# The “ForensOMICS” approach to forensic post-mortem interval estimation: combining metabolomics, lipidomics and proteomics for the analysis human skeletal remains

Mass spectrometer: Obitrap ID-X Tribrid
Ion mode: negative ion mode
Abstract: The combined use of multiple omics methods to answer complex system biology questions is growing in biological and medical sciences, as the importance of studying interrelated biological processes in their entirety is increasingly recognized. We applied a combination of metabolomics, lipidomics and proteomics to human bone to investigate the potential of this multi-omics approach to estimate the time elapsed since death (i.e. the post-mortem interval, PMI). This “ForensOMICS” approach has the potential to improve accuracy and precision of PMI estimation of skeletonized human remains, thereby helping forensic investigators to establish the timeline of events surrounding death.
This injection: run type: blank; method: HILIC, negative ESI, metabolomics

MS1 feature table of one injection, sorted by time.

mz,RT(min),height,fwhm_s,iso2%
124.040,5.70,4.4e4,3,-
214.833,5.71,1.5e4,12,-
445.260,5.71,7.6e3,13,-
171.874,5.72,1.1e4,90,-
173.406,5.74,1.1e4,13,-
135.045,5.78,7.8e3,29,-
146.973,5.79,8.1e3,8,-
122.976,5.79,7.4e3,11,-
124.040,5.80,4.4e4,10,-
159.066,5.80,7.6e3,7,-
301.072,5.80,1.4e4,134,-
348.869,5.82,2.1e4,2,-
266.151,5.82,8.6e3,11,-
326.187,5.82,8.6e3,14,-
373.136,5.82,7.2e3,29,-
199.043,5.83,3.7e4,2,-
346.872,5.83,3.0e4,2,-
244.807,5.83,1.2e4,3,-
118.993,5.85,3.7e4,15,-
118.993,5.88,3.4e4,7,-
217.989,5.88,9.8e3,27,-
112.981,5.88,8.1e3,3,-
262.976,5.89,1.7e4,74,-
202.033,5.89,1.1e4,3,-
213.015,5.91,7.6e3,2,-
254.078,5.92,7.9e3,9,-
123.902,5.93,6.0e4,7,-
221.800,5.93,5.8e4,3,-
157.872,5.93,2.7e4,35,-
199.043,5.93,2.3e4,2,-
180.840,5.93,1.6e4,54,-
337.906,5.93,1.3e4,7,-
279.164,5.93,1.2e4,2,-
247.960,5.93,1.1e4,27,-
405.083,5.93,1.1e4,6,-
159.869,5.93,8.1e3,8,-
439.071,5.93,7.5e3,3,-
117.056,5.94,2.1e4,13,-
114.936,5.94,9.9e3,4,-
202.033,5.94,9.8e3,6,-
252.063,5.94,1.0e4,5,-
123.902,5.99,5.9e4,4,-
377.005,5.99,1.2e4,200,-
124.040,6.00,4.6e4,14,-
400.909,6.01,1.3e4,58,-
358.125,6.01,7.9e3,5,-
212.835,6.02,1.5e4,34,-
196.025,6.02,9.7e3,22,-
210.884,6.02,8.5e3,2,-
394.263,6.03,1.5e4,2,-
348.869,6.04,1.9e4,5,-
118.993,6.05,3.4e4,7,-
173.408,6.06,1.1e4,12,-
112.981,6.08,7.4e3,4,-
155.874,6.11,4.6e4,95,-
137.036,6.11,4.5e4,2,-
119.947,6.12,2.4e4,18,-
123.902,6.13,6.0e4,2,-
173.409,6.13,9.2e3,4,-
210.917,6.13,7.8e3,24,-
376.904,6.15,7.8e3,8,-
118.993,6.15,3.6e4,6,-
148.907,6.16,8.3e3,16,-
555.007,6.16,8.1e3,10,-
234.934,6.16,8.1e3,6,-
138.039,6.16,8.0e3,9,-
325.906,6.16,7.2e3,38,-
459.884,6.18,7.8e3,12,-
294.179,6.19,8.5e3,6,-
398.887,6.19,1.1e4,7,-
392.936,6.20,8.0e3,8,-
540.992,6.21,7.8e3,17,-
482.867,6.23,8.8e3,8,-
202.996,6.23,1.5e4,55,-
244.807,6.23,8.1e3,5,-
124.040,6.25,4.4e4,3,-
124.040,6.27,4.1e4,2,-
376.904,6.28,7.6e3,4,-
332.922,6.30,1.9e4,105,-
279.000,6.30,8.8e3,5,-
227.793,6.30,1.3e4,5,-
468.897,6.30,1.0e4,27,-
464.879,6.31,1.6e4,55,-
118.993,6.32,4.0e4,15,-
264.934,6.33,1.6e4,51,-
330.963,6.34,1.5e4,46,-
124.040,6.34,4.2e4,2,-
520.910,6.34,2.1e4,201,-
146.973,6.35,9.1e3,8,-
436.887,6.36,1.7e4,45,-
196.994,6.37,1.8e4,63,-
398.951,6.38,1.3e4,6,-
368.900,6.38,1.1e4,46,-
466.939,6.38,1.1e4,7,-
371.045,6.38,2.9e4,7,-
279.163,6.38,1.7e4,3,-
173.409,6.38,9.1e3,2,-
331.126,6.39,1.6e4,119,-
515.328,6.40,1.0e4,26,-
121.030,6.41,2.4e4,50,-
304.115,6.41,2.2e4,223,-
532.867,6.42,8.7e3,19,-
157.087,6.42,8.3e3,3,-
124.040,6.43,4.3e4,6,-
317.951,6.43,1.1e4,39,-
278.930,6.44,1.1e4,22,-
282.941,6.45,7.5e3,24,-
285.126,6.45,1.0e4,9,-
112.989,6.46,1.6e4,7,-
105.989,6.46,1.5e4,166,-
375.152,6.47,7.2e3,2,-
137.024,6.48,1.9e4,41,-
504.875,6.48,1.3e4,35,-
146.973,6.48,9.2e3,4,-
322.893,6.48,7.4e3,15,-
333.938,6.48,5.7e4,227,-
526.856,6.49,1.1e4,17,-
458.869,6.49,9.6e3,7,-
298.060,6.50,2.5e4,59,-
173.409,6.51,1.1e4,7,-
124.040,6.51,4.4e4,9,-
476.121,6.51,9.6e3,17,-
426.126,6.53,8.6e3,8,-
346.872,6.53,1.9e4,3,-
236.953,6.53,1.3e4,38,-
210.884,6.53,7.4e3,18,-
328.904,6.55,3.7e4,226,-
478.894,6.55,7.2e3,6,-
296.941,6.57,7.3e3,12,-
310.931,6.57,8.5e3,15,-
261.914,6.59,3.2e4,226,-
172.958,6.59,4.4e4,224,-
469.913,6.59,2.0e4,164,-
168.981,6.59,9.7e3,24,-
240.945,6.60,8.1e3,19,-
514.325,6.61,3.2e4,61,-
346.872,6.61,1.6e4,6,-
115.004,6.61,7.4e3,10,-
425.123,6.61,3.6e4,91,-
324.112,6.62,9.2e3,19,-
373.136,6.62,9.2e3,15,-
256.961,6.63,1.2e4,13,-
378.918,6.63,8.2e3,10,-
187.109,6.64,1.1e4,10,-
334.939,6.64,8.1e3,21,-
242.943,6.64,7.6e3,10,-
180.924,6.64,1.5e4,18,-
182.921,6.65,1.1e4,17,-
384.097,6.65,1.1e4,11,-
456.344,6.65,7.8e3,22,-
123.902,6.66,6.4e4,4,-
199.043,6.66,2.5e4,2,-
279.163,6.66,8.4e3,15,-
320.047,6.66,3.9e4,32,-
144.103,6.66,1.1e4,8,-
376.920,6.67,1.7e4,36,-
341.102,6.67,8.7e3,31,-
112.991,6.67,1.0e4,2,-
123.902,6.67,6.5e4,1,-
328.998,6.67,2.6e4,27,-
354.086,6.67,2.3e4,59,-
327.086,6.67,2.1e4,50,-
300.076,6.67,8.9e3,22,-
588.898,6.68,1.0e4,29,-
302.055,6.68,8.6e3,9,-
112.981,6.68,8.3e3,8,-
402.163,6.68,7.8e3,23,-
452.923,6.68,4.6e4,224,-
533.864,6.68,1.0e4,7,-
411.905,6.69,7.7e3,12,-
200.023,6.69,2.0e4,229,-
232.925,6.69,1.8e4,59,-
444.908,6.69,1.3e4,45,-
397.889,6.70,3.0e4,225,-
465.877,6.70,1.6e4,131,-
310.902,6.70,1.1e4,22,-
329.901,6.70,3.2e4,225,-
300.912,6.70,1.1e4,24,-
369.097,6.70,1.0e4,30,-
346.027,6.70,9.1e3,7,-
278.000,6.71,6.2e4,144,-
218.963,6.71,3.8e4,73,-
174.956,6.71,1.8e4,63,-
114.990,6.71,9.2e3,41,-
555.007,6.71,9.2e3,9,-
308.933,6.72,1.1e4,4,-
124.040,6.73,3.5e4,2,-
398.124,6.73,1.9e4,9,-
243.000,6.73,1.5e4,41,-
355.978,6.73,1.2e4,20,-
146.973,6.73,7.6e3,2,-
119.947,6.73,3.5e4,23,-
387.860,6.73,8.1e3,13,-
118.993,6.74,4.3e4,21,-
442.894,6.74,1.5e4,3,-
146.969,6.74,1.3e4,2,-
255.922,6.74,1.1e4,3,-
306.919,6.74,4.3e4,4,-
374.906,6.74,2.4e4,4,-
323.909,6.74,1.7e4,6,-
391.897,6.74,9.6e3,6,-
386.862,6.74,8.6e3,3,-
251.885,6.74,7.3e3,3,-
238.932,6.75,3.6e4,6,-
102.957,6.75,2.6e4,2,-
240.929,6.75,1.4e4,3,-
308.916,6.75,1.4e4,4,-
510.882,6.75,8.2e3,4,-
384.862,6.75,7.4e3,4,-
383.113,6.75,7.2e3,12,-
250.982,6.75,4.9e4,2,-
328.959,6.75,1.7e4,2,-
328.070,6.75,1.5e4,12,-
313.880,6.75,1.2e4,2,-
104.954,6.75,1.0e4,3,-
293.028,6.75,1.0e4,2,-
318.874,6.75,8.5e3,4,-
313.931,6.76,2.9e4,2,-
288.909,6.76,2.7e4,2,-
296.890,6.76,2.5e4,2,-
286.951,6.76,2.1e4,44,-
364.889,6.76,1.7e4,1,-
252.979,6.76,1.6e4,2,-
298.887,6.76,1.5e4,2,-
170.944,6.76,1.3e4,3,-
364.877,6.76,1.3e4,2,-
230.900,6.76,1.2e4,2,-
319.873,6.76,1.0e4,4,-
287.911,6.76,9.9e3,1,-
114.936,6.76,9.9e3,11,-
130.992,6.76,8.9e3,5,-
366.875,6.76,8.5e3,2,-
303.851,6.76,7.9e3,2,-
268.901,6.76,7.8e3,2,-
168.836,6.76,7.8e3,2,-
315.877,6.76,7.3e3,2,-
210.932,6.76,4.6e4,1,-
167.837,6.76,3.7e4,1,-
214.880,6.76,3.6e4,2,-
219.875,6.76,2.9e4,1,-
144.866,6.76,2.0e4,1,-
170.833,6.76,1.9e4,4,-
194.854,6.76,1.8e4,2,-
228.903,6.76,1.7e4,2,-
146.863,6.76,1.4e4,2,-
278.830,6.76,1.3e4,2,-
288.858,6.76,1.2e4,2,-
305.849,6.76,9.7e3,1,-
170.871,6.76,8.3e3,2,-
220.873,6.77,4.8e4,2,-
247.892,6.77,3.9e4,1,-
185.866,6.77,2.3e4,2,-
141.868,6.77,1.5e4,2,-
159.879,6.77,1.4e4,2,-
286.861,6.77,1.4e4,2,-
276.833,6.77,1.2e4,1,-
335.797,6.77,1.2e4,2,-
161.876,6.77,1.2e4,2,-
365.895,6.77,3.1e4,2,-
315.834,6.77,2.8e4,2,-
215.877,6.77,1.6e4,2,-
351.782,6.77,1.2e4,2,-
369.889,6.77,9.0e3,1,-
411.737,6.77,8.1e3,1,-
558.594,6.77,7.5e3,3,-
295.820,6.78,3.1e4,2,-
235.864,6.78,2.4e4,2,-
293.823,6.78,2.3e4,3,-
160.845,6.78,2.3e4,4,-
237.861,6.78,1.7e4,2,-
297.817,6.78,1.4e4,2,-
353.779,6.78,1.3e4,2,-
177.906,6.78,1.3e4,3,-
500.636,6.78,1.1e4,3,-
356.172,6.78,9.9e3,3,-
338.715,6.78,8.7e3,3,-
516.817,6.78,8.2e3,4,-
355.776,6.78,8.1e3,3,-
339.713,6.78,7.5e3,1,-
143.869,6.78,1.6e4,3,-
250.048,6.78,1.2e4,2,-
179.903,6.78,9.8e3,3,-
145.866,6.78,8.9e3,1,-
632.735,6.78,8.2e3,3,-
196.811,6.79,3.8e4,3,-
231.932,6.79,2.5e4,2,-
203.799,6.79,1.7e4,4,-
305.099,6.79,1.7e4,2,-
487.306,6.79,1.6e4,5,-
319.830,6.79,1.2e4,10,-
346.044,6.79,1.2e4,2,-
458.858,6.79,1.0e4,2,-
456.862,6.79,8.2e3,2,-
199.794,6.79,8.2e3,2,-
321.832,6.79,8.1e3,2,-
318.833,6.79,8.0e3,1,-
282.753,6.79,7.7e3,2,-
248.922,6.79,7.6e3,5,-
260.833,6.79,7.6e3,2,-
326.760,6.79,5.7e4,4,-
174.964,6.79,4.7e4,9,-
304.872,6.79,3.3e4,3,-
271.041,6.79,3.2e4,10,-
121.944,6.79,3.1e4,6,-
175.001,6.79,2.8e4,11,-
258.837,6.79,2.6e4,2,-
246.913,6.79,2.4e4,9,-
386.715,6.79,2.3e4,4,-
304.107,6.79,2.1e4,3,-
303.997,6.79,1.9e4,3,-
329.153,6.79,1.9e4,3,-
221.903,6.79,1.8e4,2,-
596.663,6.79,1.8e4,3,-
254.836,6.79,1.7e4,2,-
340.943,6.79,1.7e4,3,-
302.875,6.79,1.6e4,3,-
480.746,6.79,1.6e4,3,-
194.906,6.79,1.6e4,11,-
257.835,6.79,1.6e4,2,-
422.787,6.79,1.5e4,3,-
279.961,6.79,1.3e4,9,-
562.589,6.79,1.2e4,3,-
362.831,6.79,1.2e4,3,-
265.038,6.79,1.2e4,3,-
540.701,6.79,1.1e4,3,-
338.946,6.79,1.0e4,4,-
536.707,6.79,9.5e3,3,-
594.666,6.79,9.2e3,4,-
306.103,6.79,8.7e3,9,-
319.025,6.79,8.7e3,2,-
280.988,6.79,8.6e3,3,-
319.056,6.79,8.3e3,2,-
280.756,6.79,8.1e3,2,-
424.784,6.79,7.8e3,3,-
494.721,6.79,7.5e3,2,-
340.736,6.79,7.5e3,2,-
828.498,6.79,7.3e3,3,-
173.004,6.80,6.5e4,12,-
168.832,6.80,6.5e4,9,-
276.978,6.80,4.7e4,3,-
223.029,6.80,3.5e4,3,-
261.821,6.80,2.3e4,2,-
256.836,6.80,2.0e4,2,-
252.838,6.80,2.0e4,2,-
478.748,6.80,1.6e4,4,-
275.982,6.80,1.3e4,2,-
241.030,6.80,1.3e4,5,-
260.839,6.80,1.2e4,2,-
342.940,6.80,1.1e4,3,-
308.866,6.80,9.3e3,3,-
504.630,6.80,8.7e3,2,-
446.671,6.80,8.1e3,3,-
219.008,6.80,7.7e3,9,-
200.806,6.80,2.4e4,4,-
255.837,6.80,2.3e4,3,-
231.803,6.80,2.1e4,1,-
234.802,6.80,1.9e4,2,-
232.801,6.80,1.6e4,2,-
263.818,6.80,1.3e4,2,-
238.978,6.80,1.0e4,10,-
238.802,6.80,9.6e3,1,-
282.984,6.80,7.4e3,9,-
328.757,6.81,4.6e4,3,-
371.105,6.81,4.1e4,9,-
252.942,6.81,3.1e4,8,-
324.762,6.81,2.7e4,4,-
330.919,6.81,1.6e4,10,-
128.999,6.81,1.6e4,8,-
282.778,6.81,1.5e4,3,-
198.954,6.81,1.5e4,9,-
442.142,6.81,1.4e4,9,-
130.996,6.81,1.2e4,7,-
473.181,6.81,1.1e4,8,-
314.083,6.81,1.0e4,9,-
235.918,6.81,9.9e3,5,-
398.902,6.81,8.5e3,5,-
600.657,6.81,7.2e3,4,-
150.887,6.81,6.6e4,9,-
398.104,6.81,5.1e4,9,39
272.795,6.81,2.7e4,10,-
244.916,6.81,2.0e4,9,-
442.677,6.81,1.6e4,3,-
273.057,6.81,1.4e4,9,-
327.067,6.81,1.4e4,9,-
254.939,6.81,1.3e4,8,-
285.814,6.81,1.3e4,3,-
346.117,6.81,1.2e4,8,-
154.869,6.81,1.2e4,9,-
382.721,6.81,1.2e4,4,-
446.181,6.81,1.1e4,10,-
156.866,6.81,8.2e3,8,-
332.916,6.81,8.0e3,10,-
173.843,6.81,8.0e3,3,-
161.843,6.81,3.6e4,11,-
207.837,6.81,3.5e4,8,-
469.142,6.81,1.4e4,9,-
173.407,6.81,1.3e4,2,-
301.826,6.81,1.3e4,7,-
181.857,6.81,1.2e4,8,-
220.971,6.81,1.1e4,9,-
